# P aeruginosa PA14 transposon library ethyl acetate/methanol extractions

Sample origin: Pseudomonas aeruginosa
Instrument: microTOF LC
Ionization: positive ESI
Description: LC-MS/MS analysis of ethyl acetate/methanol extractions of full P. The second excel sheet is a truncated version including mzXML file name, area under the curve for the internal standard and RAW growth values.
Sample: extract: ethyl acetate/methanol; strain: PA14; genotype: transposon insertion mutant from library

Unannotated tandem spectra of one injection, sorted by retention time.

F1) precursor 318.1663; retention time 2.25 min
   ProductMz    Intensity
     70.0652          109
     84.0784          203
     91.0533           46
     98.0621           46
    104.0524           55
    118.0641           48
    120.0795          148
    125.0718          163
    126.0794           51
    129.0981           66
    130.0822          206
    139.0837           48
    147.1104           83
    153.1010          234
    173.0890          128
    175.0797           49
    180.1118           49
    181.0950          271
    199.1159          102
    203.1157           88
    205.1071           52
    217.1356          219
    222.1337           66
    227.1175          622
    228.1233           57
    240.1340          145
    241.1496           59
    244.1664          319
    255.1170          157
    282.1790           60
    283.1062           49
    286.1618           55
    300.1703          999
    301.1716          111
    302.1653           52
    310.1844           49

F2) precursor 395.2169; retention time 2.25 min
   ProductMz    Intensity
     70.0647          142
     84.0463          116
     94.9688          116
    110.0707          704
    119.0496          159
    136.0729          165
    138.0729          159
    145.0801          110
    155.0934          819
    176.0763           93
    181.0987          148
    183.1444          298
    185.1299           98
    199.1096          214
    203.0874          275
    208.1081          127
    211.1401          191
    217.1186          588
    221.1084          165
    225.1608           98
    229.1583          507
    244.1221          185
    245.1083          165
    249.0968          663
    266.1270          999
    296.1569          148
    297.0351          119
    312.0620           98
    314.1712          119
    328.1400          191
    338.1809          107
    345.1648          284
    348.1941          104
    350.2309          101
    363.1813          252
    364.1852           96

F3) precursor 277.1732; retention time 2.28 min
   ProductMz    Intensity
     70.0650          312
     71.0703           89
     84.0431          223
     86.0963          146
     98.0599          113
     99.0620           52
    109.0741          110
    115.0880           46
    126.0544           54
    130.0537          205
    131.0533           46
    137.0674           88
    138.0730           55
    142.1091           54
    147.0762          419
    148.0794           92
    151.1227           94
    152.0723           55
    153.1449           54
    165.1381           73
    166.1194           55
    169.1341          514
    180.0401           55
    183.1481          999
    184.0650           49
    184.1514           98
    194.1389           59
    197.1311          159
    198.1321           48
    211.1419          562
    212.1461           76
    227.0994          123
    233.1405           49
    244.1271          183
    245.1297           64
    264.2026           70

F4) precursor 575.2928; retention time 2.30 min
   ProductMz    Intensity
    111.0720           76
    120.0804          189
    126.0509          109
    167.1142           78
    175.1137           91
    183.1494          137
    190.1418           83
    195.1133           98
    199.1189          124
    216.1102          135
    217.1301          710
    226.1249          294
    230.1506           78
    234.1134          183
    244.1262          220
    245.1259          684
    246.1276          115
    266.1277           78
    314.1443           87
    323.1822          133
    329.2470           78
    331.1593          866
    332.1582           89
    350.1956          137
    373.1546           72
    428.2139          999
    429.2152          400
    436.2439           74
    447.2550          202
    462.2209           72
    470.2310           85
    474.2480           81
    530.2941          318
    531.2939          157
    558.2829           78
    573.2844           72

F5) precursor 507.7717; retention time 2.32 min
   ProductMz    Intensity
    102.0533          351
    104.0526          377
    110.0740          651
    126.0560          122
    136.0806          155
    167.1182          239
    181.0993          177
    182.0971          139
    188.0762          126
    191.0815          229
    199.1045          180
    201.1246          142
    208.1071          210
    211.1473          126
    213.1257          184
    215.1027          180
    217.1157          999
    233.0963          306
    235.1205          251
    237.1174          242
    245.0892          213
    246.1146          148
    266.1223          332
    314.1721          522
    315.1781          232
    328.1398          174
    328.6826          219
    333.1949          139
    339.6719          168
    345.1694          177
    346.1573          309
    363.1801          226
    364.1841          161
    474.2221          177
    476.2535          155
    501.2458          126

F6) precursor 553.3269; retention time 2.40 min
   ProductMz    Intensity
     70.0630          128
    116.0711          108
    127.0812           75
    136.0772           70
    147.0755           77
    167.0816          132
    171.1049          106
    173.0531           68
    181.1363           70
    183.1502          359
    184.1513          183
    205.0940           68
    211.1431          368
    212.1039          189
    213.1015          110
    229.1527          999
    230.1118          161
    231.1190           68
    234.1594           70
    244.1278          682
    245.1197          251
    246.1843           73
    266.1144           92
    267.1379           77
    292.1020           73
    307.1721           66
    309.1416           97
    309.2647           73
    314.1531           81
    325.1860          185
    343.1976          152
    424.2651           66
    440.2545          161
    446.2184           75
    461.2208           73
    553.3224          229

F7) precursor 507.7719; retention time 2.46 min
   ProductMz    Intensity
     70.0656          207
    110.0693          259
    116.0717          216
    120.0802          466
    181.0974          329
    208.1066          259
    217.1177          999
    218.1241          189
    226.1182          180
    235.1224          289
    238.1259          369
    245.1136          201
    248.0981          146
    249.1015          155
    254.1278          241
    255.1200          198
    263.1455          174
    266.1256          661
    276.1794          171
    279.1292          146
    296.1526          149
    300.1432          222
    301.1558          158
    310.1732          228
    314.1735          880
    327.1513          143
    328.1656          436
    329.1690          265
    345.1683          186
    346.1534          174
    347.1481          171
    363.1830          222
    446.2084          158
    474.2107          634
    491.2296          146
    492.2393          155

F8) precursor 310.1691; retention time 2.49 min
   ProductMz    Intensity
     70.0663          166
     84.0810          204
     86.0928           83
    104.0509          105
    106.0513           83
    112.0749           88
    120.0770          364
    124.0739          110
    129.1025          224
    130.0876          558
    139.0889           86
    147.1129          593
    152.0876           86
    153.1059          163
    156.0831           91
    166.0563           80
    176.1183           83
    178.1118           86
    182.0980           83
    190.0445           99
    209.1223          212
    210.1264           94
    211.1625           91
    217.1333          850
    218.1395          135
    226.1597           83
    227.1403          149
    244.1636          999
    245.1641          179
    246.1937           94
    252.1198          113
    253.1531           83
    263.1379           80
    296.1673           80
    300.1664          306
    308.1553           94

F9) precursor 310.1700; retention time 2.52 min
   ProductMz    Intensity
     70.0657          390
     84.0769          190
     98.0619           55
    104.0533          307
    115.0872           39
    116.0708           38
    120.0811          371
    121.0863           40
    125.0728           74
    129.1008          196
    130.0828          109
    147.1109          433
    149.0762           35
    153.0692           36
    181.1015           33
    199.0835           38
    209.1256          111
    210.1263           35
    211.0976           48
    217.1316          500
    218.1325           49
    226.1540          186
    227.1319           99
    228.1062           33
    235.0903           31
    240.0813           39
    241.0204           38
    244.1656          999
    245.1641          142
    255.1142           39
    263.1431           68
    272.1472           40
    282.1534           34
    300.1693          230
    301.1813           38
    304.1736           33

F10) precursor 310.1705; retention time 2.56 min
   ProductMz    Intensity
     70.0657          312
     71.0687          105
     84.0828          326
     92.0473           29
    101.1087           65
    103.0535           35
    104.0546          116
    106.0514           30
    119.0704           33
    120.0812          385
    121.0880           41
    124.0740           38
    126.0557           36
    129.0999          189
    130.0835          176
    141.0698           30
    147.1131          398
    153.0991           35
    175.1134           34
    183.1232           42
    185.1298           35
    189.1408           31
    199.1493           32
    201.0970           33
    205.8887           30
    209.1245           52
    217.1330          552
    218.1372           72
    226.1557          147
    227.1332           30
    230.0457           31
    244.1656          999
    246.1357           32
    254.1382           31
    300.1698          181
    301.1775           84

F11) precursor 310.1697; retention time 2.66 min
   ProductMz    Intensity
     70.0664          185
     84.0793          245
     86.0988           85
     98.0621          120
    101.1087          155
    102.0531           85
    104.0511          501
    115.0944           80
    119.0496           68
    120.0834          213
    125.0629           93
    129.1010           68
    130.0884          370
    131.0930          105
    147.1102          398
    147.1836          120
    148.1152           80
    149.1076           73
    153.0957          145
    154.1068           65
    157.0616           73
    173.0782           83
    199.1314           65
    212.0901           68
    217.1354          453
    218.1405          218
    226.1534          238
    227.0874          100
    229.1379           90
    244.1634          999
    245.1414          155
    246.1460           80
    263.0941           63
    290.1219           83
    294.1747           65
    300.1762          238

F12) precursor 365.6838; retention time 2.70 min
   ProductMz    Intensity
     84.0413           66
     94.0612          122
     98.0558           91
    101.1023           91
    104.0544          209
    120.0798          262
    128.0531           91
    129.1010           91
    147.1115          340
    148.0898           81
    167.0818          656
    168.0833          293
    175.1135          112
    181.0076           91
    181.0934           72
    187.0864           81
    190.0800           78
    210.1360          106
    217.1344          144
    219.1471           75
    226.1566          144
    235.1299          125
    244.1672          999
    248.1885           75
    257.0937           78
    264.1319          109
    271.1183          100
    277.1230           69
    292.2211          100
    298.1677           72
    304.0630           91
    313.0876           91
    322.2097          112
    340.1296           81
    350.1475           91
    363.9132           94

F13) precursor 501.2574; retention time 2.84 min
   ProductMz    Intensity
     84.0823           92
    133.0563          111
    136.0730          290
    155.0779          115
    159.0921           99
    169.1346           86
    183.0908          277
    184.0766          309
    185.1821          118
    188.1430           95
    211.1473          105
    213.0871          248
    217.1309          165
    218.1337           89
    219.1284          102
    226.1248           86
    229.0977          375
    230.1142          999
    231.1236          102
    233.1306          194
    239.1224          127
    240.1877          130
    245.1353          130
    252.1377          197
    261.1255          204
    302.1545          207
    331.0455          121
    337.2207           86
    365.2278          137
    373.3858          127
    381.1733           86
    408.1927          108
    415.2025          156
    416.1772           95
    484.3087          105
    486.8089          105

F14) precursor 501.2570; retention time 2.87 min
   ProductMz    Intensity
     70.0606           90
    120.0777          103
    127.0812           95
    133.0604           67
    136.0730          131
    137.0813           71
    155.0809          151
    172.1146           91
    183.1476          308
    184.0756          164
    204.1349           64
    213.0874          398
    217.1363          141
    224.1386          123
    229.0972          252
    230.1121          999
    231.1197           88
    233.1268          180
    234.1340           71
    245.1308          170
    252.1300          128
    261.1281          112
    269.1623           71
    301.1919           75
    302.1542          112
    329.1852           64
    337.2175          289
    349.1802           67
    363.1575           83
    365.2113          131
    387.2021           67
    391.1812           77
    408.1854           79
    416.2062           96
    466.2720           66
    484.2693           90

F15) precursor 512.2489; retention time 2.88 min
   ProductMz    Intensity
     70.0630          124
    119.0497          113
    136.0749          607
    148.0743          117
    155.0751          113
    159.0920          109
    169.0516          132
    184.1513          113
    193.1063          121
    200.0860          128
    217.1319          999
    229.1573          211
    230.1131          106
    233.1272          207
    245.1266          140
    261.1220          158
    263.1177          124
    272.1268          140
    273.1372          109
    292.1207          170
    301.1553          140
    309.1526          109
    318.1381          109
    337.2171          162
    359.2001          475
    363.1511          124
    363.9011          109
    381.1980          102
    382.2068          155
    401.2296          124
    428.7275          106
    430.2466          181
    439.1640          140
    466.9467          124
    502.2575          177
    503.2537          128

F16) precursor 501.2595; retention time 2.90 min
   ProductMz    Intensity
     70.0636          169
     86.0929           77
    120.0835           72
    127.0880          144
    133.0593           68
    136.0748          203
    155.0803          324
    183.1494          559
    188.1468           55
    204.1365          160
    213.0870          373
    217.1360          171
    230.1138          999
    231.1166          142
    233.1273          247
    234.1261           52
    240.1694          298
    245.1270          144
    252.1370          107
    261.1245          185
    262.1241           57
    269.1654           61
    290.1517           60
    301.1928          107
    318.1458           90
    329.1883           77
    337.2210          294
    338.2297          114
    365.2154          125
    366.2270           58
    387.2025           82
    399.1987           83
    408.1939           61
    415.2012           80
    484.2887           91
    496.2511           52

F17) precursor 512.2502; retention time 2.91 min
   ProductMz    Intensity
     86.0988          110
    119.0518          165
    136.0735          739
    138.0803          194
    147.0444          179
    183.1443          110
    217.1323          999
    218.1345          121
    229.1535          176
    230.1248          194
    233.1286          278
    235.0711          110
    245.1276          205
    252.0897          146
    255.1413          146
    261.1261          198
    262.1448          113
    271.1076          110
    284.1446          128
    286.1617          113
    320.9179          113
    321.1838          106
    337.2202          161
    341.1529          135
    343.6534          132
    345.6532          132
    359.2022          315
    362.1884          113
    365.2274          110
    369.1726          124
    384.2278          128
    402.1963          121
    430.2247          285
    500.2318          110
    501.2811          161
    502.2606          198

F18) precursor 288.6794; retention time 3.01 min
   ProductMz    Intensity
     70.0642          481
     86.0929           75
     93.0436           72
     95.0620           91
    110.0716          999
    111.0683           60
    116.0715          259
    122.0660          101
    123.0751           85
    139.0934           70
    145.0571           60
    151.1147           70
    160.1147           91
    170.0975           80
    178.1324          691
    179.1380           80
    181.1105           60
    193.1417           60
    202.0926           72
    206.1321           83
    207.1346           67
    217.1513           49
    221.1522          158
    223.1517          652
    227.1259           91
    229.1669           70
    233.1360           36
    245.1652           67
    251.1435          168
    252.1553          104
    260.1278           80
    270.1801           93
    285.1707           88

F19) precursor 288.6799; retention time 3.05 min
   ProductMz    Intensity
     70.0701          162
     71.0697           55
     83.0588           55
     86.0971          257
    107.0451           58
    110.0707          999
    111.0720           65
    116.0707          164
    121.0331           79
    130.0662           76
    144.0380           53
    151.0883           79
    156.0438           67
    167.0769           74
    176.0681           62
    178.1333          500
    179.1373           95
    181.1107          106
    182.1157           49
    183.1494           51
    185.0868           60
    188.1169           58
    192.0715           49
    196.0673           76
    206.1270           86
    207.1624           60
    214.1189           51
    223.1541          724
    224.1646           92
    224.2438           62
    234.1181          111
    249.1436           65
    251.1481          185
    252.1564           74
    270.1883           95
    287.1766           65

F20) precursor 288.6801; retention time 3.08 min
   ProductMz    Intensity
     70.0652          104
     81.0705           72
     83.0567           54
     93.0469           67
     95.0620           57
    110.0733          999
    111.0719           96
    116.0684           96
    122.0730           64
    138.0654           74
    147.1528           52
    149.1155           74
    150.1056           74
    159.0679           59
    165.1109           74
    172.0734           47
    175.0629           52
    178.1335          692
    179.1331          237
    180.1340           47
    181.1020          109
    192.1509           47
    202.1065           67
    206.1283          205
    211.0981           47
    212.1552           64
    219.1378           47
    223.1553          979
    224.1591          183
    233.1277           59
    251.1507          153
    252.1658           49
    258.1680           52
    286.0973           52
    286.1835           64
    287.1764           47

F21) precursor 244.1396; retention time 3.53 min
   ProductMz    Intensity
     94.0642          219
    146.0600          453
    157.0965          226
    158.0602          898
    159.0647          999
    160.0729          343
    162.0564          445
    167.0686          273
    172.0796          968
    174.0576          336
    175.0583          398
    176.0680          515
    183.0682          406
    184.0716          578
    185.0867          422
    186.0875          289
    197.0903          226
    198.0872          445
    200.1042          258
    212.1104          195
    213.0754          219
    216.1007          336
    242.1511          757

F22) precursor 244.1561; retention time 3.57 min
   ProductMz    Intensity
    130.0732          136
    153.0639          113
    156.0752           78
    158.0614          113
    159.0658          999
    160.0741          182
    162.0398           69
    172.0742          429
    173.0863           67
    175.0578           69
    176.0641          185
    183.0713           98
    184.0737          275
    186.0768           87
    197.0856           58
    198.0840           90
    211.0793           84
    212.1084          168
    216.1003           81
    242.1500           72

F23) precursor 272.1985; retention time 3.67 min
   ProductMz    Intensity
    126.9661           62
    130.0587           74
    146.0566          126
    156.0753           52
    159.0665          293
    161.0676           50
    172.0750          155
    173.0804           95
    174.0773           64
    175.0641          128
    177.0417           64
    183.0714           39
    184.0741          388
    185.0790          184
    186.0865          155
    198.0859           83
    224.1479           62
    229.1860           58
    270.1900          283
    272.2010          999

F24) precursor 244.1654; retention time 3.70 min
   ProductMz    Intensity
    118.0708           35
    120.0390           31
    146.0583           86
    147.0635           40
    148.0585           38
    158.0762           40
    159.0668          448
    160.0694           90
    161.0918           43
    168.0830           29
    172.0745          129
    173.0785           15
    174.0666           31
    174.7927           39
    175.0631          114
    176.0591           27
    184.0751           55
    185.0850           99
    186.0878          163
    187.0553           38
    188.0670           40
    200.0823           34
    203.0811           22
    212.1083           31
    214.0902           26
    224.9691           22
    242.1469           40
    244.1687          999

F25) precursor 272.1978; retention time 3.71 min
   ProductMz    Intensity
    115.0362           76
    120.0599           50
    123.1172           48
    125.1055           60
    140.9636           44
    154.0591           50
    159.0694          320
    160.0740           62
    168.0830           48
    172.0696          144
    173.0911          106
    175.0601          172
    184.0745          260
    185.0800          108
    186.0790           64
    188.0726           54
    192.9465           40
    198.0980           50
    206.7582           72
    239.1243           46
    240.0912           44
    270.1862          332
    272.2006          999

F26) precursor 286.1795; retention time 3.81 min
   ProductMz    Intensity
    132.0435           58
    146.0580           85
    148.0665           64
    155.0737           74
    159.0690          315
    160.0743           77
    162.0505          151
    170.1057           50
    172.0741          209
    175.0616          284
    176.0764           93
    177.1436           53
    184.0728          270
    185.0824          154
    186.0818          196
    187.0603           37
    188.0641          215
    198.0917          493
    199.1001           82
    200.2032           56
    202.1062           77
    210.0943           64
    210.2284           58
    212.1087           90
    214.1186           61
    226.1183           98
    227.1546           74
    268.1732           77
    270.1855          697
    284.1960          106
    286.1826          999

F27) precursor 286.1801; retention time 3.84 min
   ProductMz    Intensity
    106.0647          129
    123.1246          106
    130.0679          229
    145.0495           70
    146.0619          100
    147.0677          106
    156.0835          100
    158.0575          232
    159.0690          999
    160.0759          206
    161.0639           90
    162.0563          106
    171.0679          100
    172.0742          445
    173.0916          100
    174.0556          216
    175.0637          292
    176.0650          216
    183.0676          113
    184.0741          405
    185.0778           93
    186.0631           80
    188.0694          186
    191.0480          166
    196.0761           83
    198.0891          342
    200.0712          226
    212.1025          176
    213.0847           86
    215.1272          106
    216.1006           80
    250.1707           86
    254.1564          100
    268.1667          309
    270.1855          515
    286.1802          830

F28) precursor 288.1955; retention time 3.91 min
   ProductMz    Intensity
    104.0525           54
    120.0462          102
    146.0584          151
    147.0600           55
    148.0743           39
    155.0738           36
    156.0797           41
    158.0596          104
    159.0682          765
    160.0762          130
    162.0544          132
    168.0751           39
    172.0743          239
    173.0802           98
    174.0523           46
    175.0598          236
    176.0613           59
    183.0630          143
    184.0732          363
    185.0782          174
    186.0809           36
    188.0697          185
    191.0568           39
    198.0923          221
    199.0989          182
    200.0988           94
    202.0934           41
    212.1145           81
    216.1006           50
    226.1257          114
    253.0928           39
    254.1587           46
    270.1862          732
    271.1859          306
    286.1772          543
    288.1979          999

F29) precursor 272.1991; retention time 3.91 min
   ProductMz    Intensity
     92.0780           20
    130.0752           22
    142.0710           16
    142.1242           19
    145.0495           17
    146.0547           18
    147.0600           20
    158.0486           15
    159.0677          355
    160.0752           28
    162.0644           16
    168.0834           92
    169.0765           17
    172.0758          211
    173.0828           69
    175.0627           97
    180.0827           21
    183.0689           39
    184.0771          211
    185.0828          131
    186.0885           63
    187.0952           25
    188.0804           27
    189.0971           20
    191.0568           23
    196.0761           17
    198.0904           74
    199.0955           16
    200.0736           36
    202.0883           23
    212.0809           17
    215.1272           18
    216.1287           25
    224.1005           24
    270.1870          365
    272.2020          999

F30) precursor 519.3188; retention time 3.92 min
   ProductMz    Intensity
    145.0418           50
    173.0782           54
    195.8530           34
    215.1927           37
    238.1303           47
    243.1533           62
    258.1483          254
    259.1250           61
    260.1644          999
    261.1653          149
    322.3586           39
    355.0429           40
    442.8719           53
    493.3419           37

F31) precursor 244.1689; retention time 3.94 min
   ProductMz    Intensity
    115.0502           19
    118.0642           22
    130.0662           23
    131.0679           20
    132.0730           13
    145.0419           17
    146.0570           14
    147.0575           23
    154.0674           30
    158.0567           21
    159.0674          612
    159.9455           14
    160.0677           72
    167.0686           14
    169.0807           24
    172.0773          157
    173.0830           37
    174.0797           40
    175.0558           39
    184.0738          339
    185.0812           62
    185.8941           22
    186.0804           71
    187.0954           15
    198.0601           21
    198.1614           25
    199.0733           17
    201.0792           26
    215.0900           24
    229.0707           16
    242.1537          199
    244.1709          999

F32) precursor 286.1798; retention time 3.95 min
   ProductMz    Intensity
     89.0394           67
    142.0559           63
    145.0604           67
    146.0649           61
    147.0647          109
    158.0567           75
    159.0660          330
    160.0713          217
    162.0535          144
    166.0650           69
    171.0717          105
    172.0722          297
    173.0813           54
    174.0525           71
    175.0589          259
    180.0828           79
    183.0674          169
    184.0728          295
    185.0868           52
    186.0560          224
    196.0673           67
    197.0324           65
    198.0932          265
    199.0944          121
    200.0848           92
    202.0783           63
    212.1040           67
    213.0941           77
    214.1208           56
    226.1152           77
    228.1358           54
    229.9011           56
    240.1314           92
    270.1801          146
    284.1715           65
    286.1804          999

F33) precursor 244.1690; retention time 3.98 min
   ProductMz    Intensity
    120.0463           12
    130.0661           14
    146.0620           17
    158.0637           19
    159.0678          550
    160.0728           57
    168.0785           11
    169.0849           12
    172.0747          222
    173.0775           34
    175.0623           14
    184.0762          187
    185.0833           83
    186.0661           30
    242.1548          105
    244.1699          999

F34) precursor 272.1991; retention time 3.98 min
   ProductMz    Intensity
    105.0366           16
    114.0474           16
    130.0634           28
    145.0495           21
    146.0569           36
    154.0753           14
    158.0727           14
    159.0682          334
    160.0722           72
    162.0552           32
    167.0768           14
    168.0828           21
    169.0819           18
    171.0716           14
    172.0763          218
    173.0793           44
    174.0860           29
    175.0645           74
    176.0680           23
    183.0631           15
    184.0754          401
    185.0828          122
    186.0866           28
    187.0866           15
    188.0767           16
    190.0450           14
    196.0828           24
    198.0895           25
    199.0596           15
    200.0681           18
    203.0544           16
    214.1188           15
    255.1658           19
    270.0311           15
    270.1850          551
    272.1994          999

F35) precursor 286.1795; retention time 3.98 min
   ProductMz    Intensity
    128.0459           48
    130.0589          107
    145.0495          135
    146.0628          196
    147.0601           57
    158.0585          165
    159.0721          222
    160.0716          260
    162.0533          107
    168.0752           65
    170.0643           54
    172.0746          301
    173.0808           95
    174.0566           44
    175.0683          123
    176.0680           44
    183.0693           67
    184.0760          478
    185.0863          228
    186.0573          178
    187.0604           52
    188.0676          127
    191.0569           65
    195.0689           52
    198.0917          468
    199.0970           95
    200.0723          117
    202.0950          127
    227.1260           44
    228.1358           52
    229.1285           52
    244.1782           48
    258.1784           83
    269.1803           54
    284.1877           73
    286.1796          999

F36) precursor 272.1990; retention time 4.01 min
   ProductMz    Intensity
    104.0527           12
    117.0554           16
    120.0527            9
    121.0437           14
    146.0524           29
    147.0681            9
    156.0759            9
    157.1048           11
    158.0578           49
    159.0668          301
    160.0697           72
    162.0567           16
    163.0725           11
    167.0689           16
    168.0833           35
    169.0852           12
    172.0774          138
    173.0797           48
    174.0690           11
    175.0631           58
    176.0681           14
    183.0634           20
    184.0772          234
    184.2296           11
    185.0819          133
    186.0904           86
    189.0769           12
    198.0918           17
    199.0887           18
    200.1003           13
    212.1093            9
    213.1131            9
    216.0730           13
    242.1510           12
    270.1865          326
    272.2008          999

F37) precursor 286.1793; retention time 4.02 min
   ProductMz    Intensity
     82.9989           57
    130.0592           71
    134.0584           65
    135.1084           55
    145.0575           69
    146.0495           82
    154.0677           55
    156.0838           57
    158.0620          197
    159.0698          587
    160.0724          232
    161.1087           63
    162.0549          130
    167.0721           65
    169.0935           63
    172.0787          140
    174.0612          101
    175.0620          429
    176.0687          249
    183.0681          115
    184.0735          350
    185.0842          224
    186.0891          234
    188.0735          207
    188.9749           92
    198.0940          262
    199.1012           90
    200.0685          117
    201.0795           73
    202.0920           84
    210.0996           61
    212.0976          126
    215.1277           55
    240.1384           57
    284.2020          142
    286.1818          999

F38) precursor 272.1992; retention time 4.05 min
   ProductMz    Intensity
     68.0137           12
     85.9985           13
     93.0593           12
    117.0553           13
    128.0461           19
    146.0623           14
    147.0651           17
    150.8174           24
    156.0827           22
    158.0605           35
    159.0670          441
    160.0738           70
    162.0565           21
    168.0837           24
    169.0854           10
    170.0894           13
    171.0634           10
    172.0767          155
    173.0793           38
    174.0274           13
    175.0613           52
    176.0635           15
    184.0750          330
    185.0824          194
    186.0871           62
    187.0955           16
    188.0645           12
    189.0741           36
    198.0843           42
    199.1037           28
    201.0794           11
    202.0658           13
    213.1129           20
    215.1369           11
    270.1846          388
    272.2015          999

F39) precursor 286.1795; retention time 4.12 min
   ProductMz    Intensity
    130.0730           51
    145.0468           49
    146.0574          177
    147.0681          200
    158.0603           97
    159.0678          519
    160.0673          174
    162.0550          430
    170.0554           56
    172.0748          231
    173.0777           69
    174.0544           95
    175.0613          580
    176.0751           93
    183.0625           72
    184.0714          308
    185.0800           62
    186.0820          174
    187.0572           98
    188.0733          199
    189.0754           61
    196.0755           64
    198.0897          348
    199.0994          151
    200.0841          153
    202.0899          121
    212.1096           66
    226.1368           97
    230.1175           49
    240.1376          118
    241.1292           90
    249.0018           69
    255.0733           66
    269.1689          136
    284.2030           64
    286.1788          999

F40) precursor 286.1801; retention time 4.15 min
   ProductMz    Intensity
    116.0504           42
    129.0720           38
    132.0753           53
    142.9993           42
    145.0469           43
    146.0606          128
    147.0639           46
    154.0514           41
    157.0564           42
    158.0605          203
    159.0681          582
    160.0792           64
    161.0794           36
    162.0561           78
    171.0547           45
    172.0763          163
    173.0870           56
    175.0618          316
    176.0678           67
    177.0418           62
    183.0701          100
    184.0742          394
    185.0879           51
    186.0853          386
    188.0753          123
    189.0799           64
    197.0809           38
    198.0927          621
    199.1008           83
    200.0697           66
    202.0872           80
    203.0905           69
    212.1061           93
    227.1257           48
    270.1749           37
    286.1819          999
